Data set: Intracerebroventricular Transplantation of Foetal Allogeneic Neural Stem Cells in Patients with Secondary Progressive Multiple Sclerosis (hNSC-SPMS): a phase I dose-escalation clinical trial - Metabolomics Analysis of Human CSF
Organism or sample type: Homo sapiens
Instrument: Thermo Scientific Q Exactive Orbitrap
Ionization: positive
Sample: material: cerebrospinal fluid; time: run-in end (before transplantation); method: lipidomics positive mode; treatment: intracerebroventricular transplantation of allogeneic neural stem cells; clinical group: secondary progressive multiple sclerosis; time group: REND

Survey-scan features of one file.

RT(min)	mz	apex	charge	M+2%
0.36	702.8911	2.5e5	-	-
0.36	450.9493	2.5e5	-	-
0.36	487.1092	2.5e5	-	-
0.36	500.9917	2.4e5	-	-
0.36	418.9887	2.2e5	-	-
0.36	554.9173	2.2e5	-	-
0.36	530.9563	2.1e5	-	-
0.36	395.0275	2.1e5	-	-
0.36	612.9005	2.0e5	-	-
0.36	887.0449	2.0e5	-	-
0.36	948.9826	1.9e5	-	-
0.36	322.9702	1.9e5	-	-
0.36	664.9977	1.5e5	-	-
0.36	636.9447	1.5e5	-	-
0.36	381.1669	1.4e5	-	-
0.38	472.9396	2.8e5	-	-
0.38	644.9327	2.5e5	-	-
0.38	554.9428	2.3e5	-	-
0.38	582.9946	2.3e5	-	-
0.38	390.9365	2.1e5	-	-
0.38	726.9353	2.0e5	-	-
0.38	286.8598	1.7e5	-	-
0.38	184.9772	1.7e5	-	-
0.40	341.0336	2.3e5	-	-
0.40	441.2244	1.9e5	-	-
0.40	287.0169	1.7e5	-	-
0.40	423.2136	1.6e5	-	-
0.40	304.9620	1.1e5	-	-
0.40	746.9996	1.1e5	-	-
0.42	250.1775	1.9e5	-	-
0.42	286.9962	1.3e5	-	-
0.42	649.1233	1.3e5	-	-
0.42	352.9680	1.0e5	-	-
0.42	489.2242	9.9e4	-	-
0.42	204.9932	7.7e4	-	-
0.42	397.1408	7.6e4	-	-
0.42	320.9396	6.9e4	-	-
0.45	575.1048	2.7e5	1	-
0.45	501.0859	2.7e5	1	27
0.47	217.1045	1.3e5	-	-
0.47	598.9766	6.5e4	-	-
0.47	507.0939	6.0e4	-	-
0.47	304.0079	5.3e4	-	-
0.47	844.9846	4.4e4	-	-
0.47	614.9531	3.6e4	-	-
0.47	696.9565	3.6e4	-	-
0.49	575.0154	2.5e5	1	-
0.49	397.2005	2.5e5	1	-
0.49	295.1171	2.5e5	-	-
0.49	135.0802	2.0e5	-	-
0.49	657.0180	1.8e5	1	23
0.49	488.2996	1.1e5	-	-
0.49	739.0209	1.1e5	1	-
0.49	672.9950	1.0e5	-	-
0.49	516.3320	1.0e5	-	-
0.49	821.0231	9.7e4	-	-
0.49	288.0298	7.6e4	-	-
0.49	490.2798	6.7e4	-	-
0.49	754.9979	6.3e4	-	-
0.49	321.0855	5.6e4	-	-
0.49	556.9940	5.3e4	-	-
0.49	680.9790	5.0e4	-	-
0.49	462.2755	4.3e4	-	-
0.49	279.0506	4.2e4	-	-
0.49	903.0261	3.8e4	-	-
0.49	837.0001	3.5e4	-	-
0.49	297.0061	3.4e4	-	-
0.51	508.9899	2.7e5	-	-
0.51	426.9869	2.4e5	-	-
0.51	590.9925	1.5e5	-	-
0.51	180.9782	7.8e4	-	-
0.51	516.9736	7.1e4	-	-
0.51	360.9579	5.9e4	-	-
0.51	147.1126	5.8e4	-	-
0.51	299.1031	5.5e4	-	-
0.51	130.0862	3.7e4	-	-
0.51	165.0007	3.1e4	-	-
0.53	617.0046	4.9e4	-	-
0.55	353.0695	1.3e5	-	-
0.55	222.0049	1.1e5	-	-
0.55	183.0114	5.8e4	-	-
0.55	185.1284	2.9e4	-	-
0.57	160.1331	2.1e4	-	-
0.59	370.9951	5.6e4	-	-
0.59	535.0009	5.5e4	-	-
0.59	198.9889	5.2e4	-	-
0.59	154.0836	3.4e4	-	-
0.59	188.1756	3.3e4	-	-
0.59	509.9930	3.2e4	-	-
0.59	225.1481	3.0e4	-	-
0.61	355.0278	1.6e5	1	-
0.61	452.9978	9.3e4	-	-
0.61	361.0356	9.0e4	-	-
0.61	363.9546	7.2e4	-	-
0.61	415.0520	4.3e4	-	-
0.61	457.1980	3.9e4	-	-
0.61	140.0680	2.9e4	-	-
0.61	249.0079	2.2e4	-	-
0.61	289.9931	2.0e4	-	-
0.61	444.9599	2.0e4	-	-
